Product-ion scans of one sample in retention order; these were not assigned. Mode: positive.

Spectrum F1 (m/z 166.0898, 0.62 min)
Product m/z;Abund
77.0384;0.122
91.0562;0.146
93.0705;0.078
95.0465;0.100
103.0547;1.000
104.0576;0.063
105.0472;0.078
118.0705;0.034
120.0811;0.382
121.0815;0.049

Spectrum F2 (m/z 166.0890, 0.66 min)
Product m/z;Abund
77.0374;0.041
79.0554;0.062
91.0504;0.109
95.0514;0.069
102.0486;0.039
103.0554;1.000
105.0454;0.208
106.0667;0.061
119.0728;0.058
120.0801;0.572
121.0844;0.219

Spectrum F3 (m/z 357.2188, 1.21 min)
Product m/z;Abund
70.0592;0.080
84.0448;0.102
85.0451;0.075
86.0976;0.060
87.0970;0.075
120.0486;0.080
130.0577;0.162
147.0738;0.327
148.0852;0.177
156.0709;0.080
185.1604;0.090
211.1347;0.093
227.1006;0.213
241.0825;0.088
244.1268;1.000
244.8191;0.033
245.1347;0.152
247.1219;0.065
303.0504;0.075
310.1489;0.047

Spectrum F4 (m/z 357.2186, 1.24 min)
Product m/z;Abund
84.0430;0.052
86.0979;0.080
101.0723;0.210
116.0871;0.108
126.0583;0.088
130.0524;0.210
131.0520;0.083
141.0653;0.075
147.0773;0.585
148.0636;0.243
166.0850;0.086
167.0722;0.072
181.0547;0.097
183.1449;0.099
185.1596;0.086
202.0885;0.080
227.1039;0.301
228.1031;0.088
229.1083;0.102
240.1277;0.072
244.1292;1.000
245.1299;0.072
336.7279;0.075

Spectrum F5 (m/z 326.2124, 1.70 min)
Product m/z;Abund
86.1008;0.192
98.0580;0.055
99.0641;0.071
109.0749;0.079
116.0668;0.336
117.0716;0.071
170.0520;0.092
181.1067;0.050
183.1412;0.076
185.0222;0.068
185.2043;0.066
188.0692;0.066
196.0635;0.055
197.1360;0.050
213.1238;1.000
214.1340;0.155
268.1332;0.076
280.1110;0.050
289.0465;0.081

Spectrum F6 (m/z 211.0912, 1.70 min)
Product m/z;Abund
70.0647;0.060
83.0571;0.100
110.0730;0.232
139.1343;0.056
140.0531;0.056
156.0677;0.071
158.9915;0.087
162.1090;0.098
166.1183;0.053
167.0718;0.058
168.0669;0.947
169.0742;0.118
177.0465;0.069
181.0770;0.067
182.0946;0.080
183.0936;0.454
195.1097;0.067
196.0630;1.000
197.0734;0.045
207.1220;0.060
211.0891;0.813

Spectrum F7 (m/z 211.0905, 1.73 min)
Product m/z;Abund
81.0436;0.044
83.0585;0.037
110.0707;0.151
119.0592;0.038
127.0409;0.041
141.0580;0.049
149.0567;0.041
155.0933;0.044
156.0792;0.047
162.1039;0.045
168.0673;1.000
169.0670;0.208
179.0536;0.031
181.0747;0.123
182.0805;0.049
182.9968;0.052
183.0903;0.486
184.0894;0.112
185.0740;0.038
196.0615;0.413
197.0647;0.042
198.0677;0.045

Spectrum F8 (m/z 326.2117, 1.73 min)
Product m/z;Abund
70.0679;0.045
86.0948;0.042
116.0682;0.154
126.0586;0.048
135.0148;0.048
164.0462;0.048
172.0442;0.034
183.1539;0.038
194.0336;0.042
195.1095;0.041
196.0901;0.039
213.1209;1.000
214.1262;0.145
215.1331;0.132
324.1340;0.035

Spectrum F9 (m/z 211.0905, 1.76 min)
Product m/z;Abund
168.0661;0.854
169.0733;0.103
182.0791;0.094
183.0900;0.251
184.0953;0.034
192.0672;0.047
196.0626;0.461
197.0641;0.125
211.0868;1.000

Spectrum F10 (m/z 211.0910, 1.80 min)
Product m/z;Abund
168.0680;1.000
169.0708;0.161
181.0743;0.033
182.0825;0.054
183.0908;0.491
184.0947;0.062
196.0622;0.497
197.0674;0.110

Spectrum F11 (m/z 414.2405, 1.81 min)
Product m/z;Abund
70.0167;0.098
130.0547;0.045
137.0819;0.088
143.1173;0.374
147.0731;0.371
150.0547;0.045
171.1468;0.057
203.0979;0.060
204.0968;0.064
205.0815;0.067
207.1680;0.050
210.1328;0.057
213.1238;0.207
214.1230;0.074
215.1529;0.057
226.1154;0.086
227.1017;0.274
229.1544;0.062
234.1410;0.045
237.0861;0.074
244.1295;1.000
245.1369;0.081
246.1317;0.052
298.0455;0.060
300.2063;0.060
383.1808;0.064

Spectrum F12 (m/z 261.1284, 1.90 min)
Product m/z;Abund
84.0783;0.069
98.0580;0.093
103.0559;0.160
107.0490;0.557
109.0816;0.090
114.0499;0.114
119.0524;0.066
120.0877;0.060
123.0708;0.114
131.0670;0.087
132.0833;0.084
136.0743;1.000
147.0404;0.123
148.0701;0.063
153.0679;0.099
154.0721;0.202
155.0804;0.295
156.0776;0.123
157.1323;0.084
186.0846;0.090
189.1022;0.093
199.9743;0.078
209.9202;0.105
211.1411;0.072
215.1146;0.075
225.1673;0.096
242.1576;0.078
244.1655;0.078

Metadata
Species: Pseudomonas aeruginosa
Mass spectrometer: microTOF LC
Extract: ethyl acetate/methanol
Genotype: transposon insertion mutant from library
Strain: PA14
Dataset: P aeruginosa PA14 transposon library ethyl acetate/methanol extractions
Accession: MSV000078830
